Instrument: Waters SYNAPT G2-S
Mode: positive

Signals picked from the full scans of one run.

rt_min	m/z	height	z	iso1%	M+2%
14.29	420.222	3.5e2	-	-	-
14.29	436.245	5.9e2	-	-	-
14.29	566.335	3.7e2	-	-	-
14.29	370.168	3.5e2	-	-	-
14.30	295.195	4.9e2	-	-	-
14.30	318.199	4.4e2	-	-	-
14.30	623.304	3.5e2	-	-	-
14.31	465.259	6.7e2	-	-	-
14.31	279.095	5.2e2	-	-	-
14.32	389.181	6.0e2	-	-	-
14.32	436.254	5.1e2	-	-	-
14.32	546.306	4.9e2	1	56	-
14.32	350.718	3.6e2	-	-	-
14.32	518.307	3.4e2	-	-	-
14.32	418.189	5.7e2	1	29	-
14.32	551.289	3.5e2	-	-	-
14.32	311.196	4.9e2	-	-	-
14.32	225.160	3.7e2	-	-	-
14.33	389.187	6.1e2	-	-	-
14.33	557.300	4.2e2	-	-	-
14.35	255.167	3.6e2	-	-	-
14.35	519.271	3.9e2	-	-	-
14.35	222.034	3.7e2	-	-	-
14.35	189.058	6.0e2	-	-	-
14.36	407.261	4.9e2	-	-	-
14.36	615.345	4.4e2	-	-	-
14.36	506.276	4.4e2	-	-	-
14.36	546.318	3.5e2	-	-	-
14.36	431.223	5.3e2	-	-	-
14.36	339.228	4.8e2	-	-	-
14.36	499.245	4.6e2	-	-	-
14.36	434.208	4.6e2	-	-	-
14.36	651.303	3.8e2	-	-	-
14.36	436.232	3.6e2	-	-	-
14.36	519.275	3.5e2	-	-	-
14.36	548.303	6.5e2	-	-	-
14.36	340.227	3.5e2	-	-	-
14.37	507.256	6.2e2	-	-	-
14.37	666.311	4.2e2	-	-	-
14.37	409.281	4.1e2	-	-	-
14.37	352.201	3.5e2	-	-	-
14.37	564.314	5.5e2	-	-	-
14.37	223.028	3.9e2	-	-	-
14.38	548.297	4.3e2	-	-	-
14.38	501.281	3.5e2	-	-	-
14.38	417.206	3.4e2	-	-	-
14.38	318.203	6.7e2	-	-	-
14.38	609.390	5.4e2	-	-	-
14.38	518.300	3.9e2	-	-	-
14.38	254.668	5.6e2	-	-	-
14.38	436.256	4.2e2	-	-	-
14.38	448.253	4.2e2	-	-	-
14.39	404.174	4.0e2	-	-	-
14.40	449.232	4.7e2	-	-	-
14.40	465.245	3.6e2	-	-	-
14.41	566.334	3.5e2	-	-	-
14.41	516.270	3.4e2	-	-	-
14.41	382.255	4.6e2	-	-	-
14.41	433.167	3.4e2	-	-	-
14.45	589.384	5.8e2	-	-	-
14.45	500.275	5.2e2	-	-	-
14.46	432.227	3.4e2	-	-	-
14.47	292.202	5.5e2	-	-	-
14.47	473.291	4.2e2	1	43	-
14.47	296.694	6.2e2	-	-	-
14.47	546.299	3.8e2	-	-	-
14.48	389.181	6.4e2	1	38	-
14.48	465.255	5.7e2	-	-	-
14.48	168.618	5.4e2	-	-	-
14.48	295.195	5.2e2	-	-	-
14.48	455.222	5.2e2	-	-	-
14.48	430.244	3.5e2	-	-	-
14.49	389.187	4.4e2	-	-	-
14.49	503.280	5.1e2	-	-	-
14.49	215.978	4.4e2	-	-	-
14.50	548.298	6.0e2	-	-	-
14.50	388.199	5.8e2	-	-	-
14.50	491.268	5.4e2	-	-	-
14.51	435.299	3.4e2	-	-	-
14.52	340.226	5.5e2	-	-	-
14.52	313.214	4.7e2	-	-	-
14.52	408.258	4.4e2	-	-	-
14.52	520.332	4.3e2	-	-	-
14.52	531.290	4.0e2	-	-	-
14.52	309.185	3.6e2	-	-	-
14.52	294.671	3.5e2	-	-	-
14.53	258.116	6.4e2	-	-	-
14.53	569.340	3.6e2	-	-	-
14.54	427.329	4.4e2	-	-	-
14.54	325.213	5.8e2	-	-	-
14.54	216.069	5.6e2	-	-	-
14.54	540.245	5.3e2	-	-	-
14.54	629.357	4.9e2	-	-	-
14.54	421.281	3.8e2	-	-	-
14.55	473.288	5.1e2	-	-	-
14.55	389.179	4.4e2	-	-	-
14.55	666.316	4.2e2	-	-	-
14.55	436.251	4.2e2	-	-	-
14.55	517.261	3.8e2	-	-	-
14.55	606.283	3.7e2	-	-	-
14.55	499.246	3.8e2	-	-	-
14.59	380.754	3.9e2	-	-	-
14.60	653.414	4.3e2	-	-	-
14.60	339.231	4.0e2	-	-	-
14.61	488.279	3.4e2	-	-	-
14.61	255.168	4.7e2	-	-	-
14.61	588.388	4.6e2	-	-	-
14.61	508.253	3.7e2	-	-	-
14.62	565.333	6.7e2	-	-	-
14.62	408.253	4.9e2	-	-	-
14.62	502.291	4.5e2	-	-	-
14.63	324.229	4.3e2	-	-	-
14.63	531.276	3.6e2	1	43	-
14.64	481.240	6.1e2	-	-	-
14.64	500.302	7.0e2	-	-	-
14.64	294.669	7.0e2	-	-	-
14.64	295.195	6.7e2	-	-	-
14.64	318.203	6.7e2	-	-	-
14.64	477.188	6.4e2	-	-	-
14.64	516.275	5.5e2	-	-	-
14.64	444.254	5.3e2	-	-	-
14.64	310.688	5.2e2	-	-	-
14.64	474.293	4.0e2	-	-	-
14.64	388.254	3.5e2	2	42	-
14.67	564.321	7.0e2	-	-	-
14.67	569.334	4.3e2	-	-	-
14.67	223.027	3.6e2	-	-	-
14.68	620.374	3.4e2	-	-	-
14.69	502.295	6.3e2	-	-	-
14.69	546.301	6.0e2	-	-	-
14.69	635.385	5.0e2	-	-	-
14.69	552.317	4.5e2	-	-	-
14.69	389.215	4.2e2	-	-	-
14.70	444.206	3.9e2	-	-	-
14.70	353.253	3.6e2	-	-	-
14.71	296.698	4.7e2	-	-	-
14.72	560.308	4.2e2	-	-	-
14.72	345.710	3.9e2	-	-	-
14.75	615.342	7.0e2	-	-	-
14.75	549.331	4.4e2	-	-	-
14.75	261.166	3.7e2	-	-	-
14.77	565.338	4.8e2	-	-	-
14.77	548.302	4.0e2	-	-	-
14.78	413.313	6.1e2	-	-	-
14.78	551.291	4.6e2	-	-	-
14.78	425.218	4.8e2	-	-	-
14.78	403.760	4.2e2	-	-	-
14.78	492.257	3.4e2	1	51	-
14.79	295.194	5.9e2	-	-	-
14.79	506.277	5.4e2	-	-	-
14.79	592.382	4.6e2	-	-	-
14.79	611.350	4.1e2	-	-	-
14.79	323.200	3.9e2	-	-	-
14.81	223.030	5.2e2	-	-	-
14.81	535.317	4.6e2	-	-	-
14.81	533.297	4.7e2	-	-	-
14.81	569.334	4.5e2	-	-	-
14.81	454.238	4.0e2	-	-	-
14.81	352.224	3.5e2	-	-	-
14.81	465.255	3.5e2	-	-	-
14.82	464.253	4.2e2	-	-	-
14.82	651.297	6.7e2	1	43	-
14.82	449.249	5.0e2	-	-	-
14.83	502.294	6.8e2	-	-	-
14.83	566.332	6.8e2	1	47	-
14.83	492.311	6.4e2	-	-	-
14.83	325.215	6.1e2	-	-	-
14.83	295.196	5.9e2	-	-	-
14.83	643.374	5.9e2	1	36	-
14.83	408.260	5.0e2	-	-	-
14.83	503.286	4.7e2	1	44	-
14.83	517.271	4.5e2	-	-	-
14.83	381.253	3.9e2	-	-	-
14.84	518.313	5.8e2	-	-	-
14.84	408.252	5.3e2	-	-	-
14.84	547.311	4.1e2	-	-	-
14.84	370.290	3.7e2	-	-	-
14.84	236.202	3.5e2	-	-	-
14.84	503.278	6.0e2	1	34	-
14.84	232.137	5.8e2	-	-	-
14.84	486.263	4.7e2	-	-	-
14.84	635.397	4.3e2	-	-	-
14.84	449.256	3.8e2	-	-	-
14.85	279.171	5.1e2	-	-	-
14.86	435.297	5.9e2	1	29	-
14.86	606.288	5.1e2	-	-	-
14.86	487.276	4.2e2	-	-	-
14.86	532.291	4.1e2	-	-	-
14.86	536.305	3.9e2	-	-	-
14.86	623.303	5.7e2	-	-	-
14.86	558.303	5.0e2	-	-	-
14.86	481.326	4.0e2	-	-	-
14.86	418.234	3.5e2	-	-	-
14.86	379.272	3.4e2	-	-	-
14.94	408.263	3.9e2	-	-	-
14.98	423.297	6.8e2	-	-	-
14.98	521.329	6.3e2	-	-	-
14.98	615.342	6.0e2	-	-	-
14.98	432.220	4.3e2	-	-	-
14.99	372.758	4.1e2	-	-	-
15.00	503.293	3.5e2	-	-	-
15.00	567.277	3.5e2	-	-	-
15.00	784.489	6.0e2	-	-	-
15.00	546.322	4.8e2	-	-	-
15.00	500.304	3.8e2	-	-	-
15.00	413.316	3.5e2	-	-	-
15.00	611.347	5.5e2	-	-	-
15.00	532.309	4.5e2	-	-	-
15.00	405.241	3.6e2	-	-	-
15.01	370.168	5.8e2	-	-	-
15.01	629.361	4.9e2	-	-	-
15.01	408.259	4.4e2	-	-	-
15.01	351.726	4.4e2	2	47	-
15.01	323.197	3.9e2	-	-	-
15.01	432.213	3.6e2	-	-	-
15.01	382.254	5.4e2	-	-	-
15.01	507.275	4.2e2	-	-	-
15.01	552.294	4.0e2	-	-	-
15.01	435.255	3.6e2	-	-	-
15.02	551.287	6.6e2	-	-	-
15.02	652.300	4.4e2	-	-	-
15.02	560.303	4.1e2	-	-	-
15.03	238.137	5.0e2	-	-	-
15.03	380.754	4.8e2	-	-	-
15.03	339.228	6.5e2	-	-	-
15.03	394.257	5.1e2	-	-	-
15.03	604.375	4.9e2	-	-	-
15.03	288.179	4.0e2	-	-	-
15.03	348.691	3.5e2	-	-	-
15.04	501.289	6.9e2	-	-	-
15.04	558.309	5.0e2	-	-	-
15.05	345.709	5.9e2	-	-	-
15.05	828.522	5.9e2	-	-	-
15.05	584.352	5.2e2	-	-	-
15.05	567.344	4.2e2	-	-	-
15.05	642.390	3.4e2	-	-	-
15.05	432.224	6.3e2	-	-	-
15.05	508.258	4.8e2	-	-	-
15.05	389.215	4.3e2	-	-	-
15.05	414.764	4.3e2	-	-	-
15.05	474.262	4.2e2	-	-	-
15.05	643.370	4.0e2	-	-	-
15.05	579.379	3.8e2	-	-	-
15.05	303.183	3.6e2	-	-	-
15.05	487.280	5.6e2	1	50	-
15.05	531.281	4.9e2	-	-	-
15.05	372.733	4.4e2	-	-	-
15.05	667.316	4.1e2	-	-	-
15.05	379.270	3.8e2	-	-	-
15.07	499.247	4.0e2	-	-	-
15.13	432.205	3.6e2	-	-	-
15.14	279.094	4.6e2	-	-	-
15.14	643.382	3.6e2	-	-	-
15.18	389.223	3.4e2	-	-	-
15.18	872.543	5.1e2	1	49	-
15.18	618.289	5.1e2	-	-	-
15.18	383.292	4.8e2	-	-	-
15.18	436.776	4.1e2	2	65	-
15.18	374.262	4.0e2	-	-	-
15.19	316.705	4.4e2	-	-	-
15.19	351.214	3.8e2	-	-	-
15.19	502.283	3.5e2	-	-	-
15.20	348.190	5.0e2	-	-	-
15.20	365.152	4.6e2	-	-	-
15.20	407.221	6.2e2	-	-	-
15.20	435.250	4.7e2	-	-	-
15.20	435.236	3.5e2	-	-	-
15.20	329.208	3.5e2	-	-	-
15.21	622.310	5.8e2	-	-	-
15.21	567.329	3.6e2	-	-	-
15.21	264.079	3.5e2	-	-	-
15.22	532.305	5.9e2	-	-	-
15.23	474.297	6.2e2	-	-	-
15.23	531.274	4.8e2	-	-	-
15.23	467.300	4.6e2	1	50	-
15.23	309.187	4.6e2	-	-	-
15.23	337.213	4.0e2	-	-	-
15.23	435.240	4.0e2	-	-	-
15.23	287.686	3.7e2	-	-	-
15.23	624.304	3.6e2	-	-	-
15.23	388.178	3.6e2	-	-	-
15.24	916.572	4.0e2	-	-	-
15.24	248.182	3.5e2	-	-	-
15.26	168.618	6.3e2	-	-	-
15.27	408.263	4.2e2	-	-	-
15.27	316.192	3.5e2	-	-	-
15.28	545.286	6.2e2	-	-	-
15.28	395.762	6.0e2	-	-	-
15.28	407.224	5.5e2	-	-	-
15.28	380.754	4.9e2	-	-	-
15.28	323.200	3.9e2	-	-	-
15.28	508.324	3.7e2	-	-	-
15.28	370.169	6.5e2	-	-	-
15.28	325.158	5.3e2	-	-	-
15.28	479.271	4.7e2	-	-	-
15.28	508.266	4.2e2	-	-	-
15.28	543.321	3.7e2	-	-	-
15.28	474.288	5.4e2	-	-	-
15.28	287.662	5.4e2	-	-	-
15.28	546.298	4.8e2	1	51	-
15.28	463.210	4.8e2	-	-	-
15.28	500.301	3.4e2	-	-	-
15.29	297.194	6.3e2	-	-	-
15.29	332.729	4.3e2	2	51	-
15.29	531.284	3.9e2	-	-	-
15.31	589.372	4.0e2	-	-	-
15.31	328.705	3.5e2	-	-	-
15.34	489.317	5.0e2	2	49	-
15.34	545.335	4.7e2	-	-	-
15.34	295.694	4.5e2	-	-	-
15.34	473.320	4.2e2	-	-	-
15.35	486.272	3.8e2	-	-	-
15.36	475.246	4.6e2	-	-	-
15.36	435.244	3.8e2	-	-	-
15.36	291.173	3.4e2	-	-	-
15.37	424.282	4.5e2	-	-	-
15.38	361.260	3.4e2	-	-	-
15.38	473.283	6.9e2	-	-	-
15.38	388.721	6.7e2	-	-	-
15.38	454.236	4.9e2	-	-	-
15.38	415.259	4.4e2	-	-	-
15.38	489.262	4.1e2	-	-	-
15.39	508.265	5.0e2	-	-	-
15.39	553.283	4.9e2	-	-	-
15.39	309.183	4.3e2	-	-	-
15.40	530.290	4.1e2	-	-	-
15.41	620.376	6.2e2	-	-	-
15.41	474.298	4.1e2	-	-	-
15.41	531.276	3.7e2	-	-	-
15.41	408.263	4.8e2	-	-	-
15.41	532.306	4.4e2	-	-	-
15.41	502.294	4.1e2	-	-	-
15.41	372.730	3.9e2	-	-	-
15.41	365.231	3.6e2	-	-	-
15.45	593.376	5.1e2	-	-	-
15.45	479.264	4.9e2	-	-	-
15.45	360.195	4.6e2	-	-	-
15.45	590.375	4.4e2	-	-	-
15.45	502.283	4.0e2	-	-	-
15.45	563.347	3.8e2	-	-	-
15.46	304.074	4.7e2	-	-	-
15.46	435.253	6.0e2	-	-	-
15.46	808.352	4.8e2	-	-	-
15.46	372.734	4.2e2	-	-	-
15.46	409.258	3.4e2	-	-	-
15.48	247.064	5.1e2	-	-	-
15.48	408.251	4.6e2	-	-	-
15.48	687.345	4.1e2	-	-	-
15.48	389.219	3.8e2	-	-	-
15.48	621.376	3.5e2	-	-	-
15.49	579.379	5.8e2	-	-	-
15.49	147.011	5.4e2	-	-	-
15.49	383.297	3.7e2	-	-	-
15.49	575.346	4.7e2	-	-	-
15.49	291.174	3.6e2	-	-	-
15.49	185.146	3.5e2	-	-	-
15.49	667.322	3.5e2	-	-	-
15.50	570.340	4.8e2	-	-	-
15.50	466.264	4.8e2	-	-	-
15.50	324.229	4.4e2	-	-	-
15.50	370.169	4.1e2	-	-	-
15.50	394.253	5.9e2	-	-	-
15.50	380.753	4.7e2	-	-	-
15.50	559.315	5.8e2	1	42	-
15.50	623.302	4.6e2	-	-	-
15.50	184.170	4.2e2	-	-	-
15.51	337.213	6.7e2	-	-	-
15.51	305.067	4.0e2	-	-	-
15.51	351.228	3.6e2	-	-	-
15.51	687.348	6.4e2	-	-	-
15.51	532.312	5.1e2	-	-	-
15.51	409.258	5.0e2	-	-	-
15.51	374.755	3.4e2	-	-	-
15.52	291.170	4.6e2	-	-	-
15.52	414.314	4.1e2	-	-	-
15.53	417.101	4.8e2	-	-	-
15.53	424.278	4.6e2	-	-	-
15.56	567.340	4.4e2	-	-	-
15.58	549.326	4.5e2	-	-	-
15.58	295.694	4.5e2	-	-	-
15.58	274.166	4.2e2	-	-	-
15.58	418.237	4.2e2	-	-	-
15.59	326.142	5.0e2	-	-	-
15.60	388.254	6.2e2	-	-	-
15.60	474.300	4.9e2	-	-	-
15.60	389.214	3.9e2	-	-	-
15.60	294.670	6.6e2	-	-	-
15.60	318.702	4.8e2	-	-	-
15.60	387.195	4.6e2	-	-	-
15.60	480.280	4.2e2	-	-	-
15.60	302.191	3.8e2	2	54	-
15.62	316.191	5.2e2	-	-	-
15.62	454.233	4.4e2	-	-	-
15.62	593.341	3.9e2	-	-	-
15.62	282.195	3.8e2	-	-	-
15.62	408.265	3.8e2	-	-	-
15.62	531.328	3.7e2	-	-	-
15.64	590.381	5.1e2	-	-	-
15.64	537.265	5.0e2	-	-	-
15.64	553.287	3.9e2	-	-	-
